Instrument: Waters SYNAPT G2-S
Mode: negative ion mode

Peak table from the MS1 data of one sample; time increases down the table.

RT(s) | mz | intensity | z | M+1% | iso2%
152 | 283.191 | 3.5e2 | - | - | -
152 | 431.175 | 3.4e2 | - | - | -
152 | 85.016 | 3.4e2 | - | - | -
152 | 250.148 | 3.2e2 | - | - | -
152 | 313.199 | 3.0e2 | - | - | -
152 | 181.017 | 2.9e2 | - | - | -
152 | 285.243 | 2.8e2 | - | - | -
152 | 201.119 | 2.7e2 | - | - | -
152 | 223.012 | 2.7e2 | - | - | -
152 | 297.019 | 2.7e2 | - | - | -
152 | 215.134 | 2.6e2 | - | - | -
152 | 225.154 | 2.5e2 | - | - | -
152 | 337.162 | 2.5e2 | - | - | -
152 | 617.318 | 2.4e2 | - | - | -
152 | 341.263 | 2.4e2 | - | - | -
152 | 491.335 | 2.4e2 | - | - | -
152 | 338.118 | 2.3e2 | - | - | -
152 | 243.164 | 2.3e2 | - | - | -
152 | 185.017 | 2.2e2 | - | - | -
152 | 251.169 | 2.2e2 | - | - | -
152 | 181.008 | 2.1e2 | - | - | -
152 | 239.095 | 2.1e2 | - | - | -
152 | 274.982 | 2.1e2 | - | - | -
152 | 309.203 | 2.1e2 | - | - | -
152 | 187.141 | 2.1e2 | - | - | -
152 | 237.047 | 2.1e2 | - | - | -
152 | 243.182 | 2.0e2 | - | - | -
152 | 215.171 | 2.0e2 | - | - | -
152 | 245.178 | 2.0e2 | - | - | -
152 | 301.162 | 2.0e2 | - | - | -
152 | 209.088 | 2.0e2 | - | - | -
152 | 351.245 | 1.9e2 | - | - | -
152 | 323.151 | 1.9e2 | - | - | -
152 | 180.085 | 1.8e2 | - | - | -
152 | 267.234 | 1.8e2 | - | - | -
152 | 223.138 | 1.8e2 | - | - | -
152 | 613.358 | 1.8e2 | - | - | -
152 | 189.065 | 1.8e2 | - | - | -
152 | 171.111 | 1.8e2 | - | - | -
152 | 236.062 | 1.8e2 | - | - | -
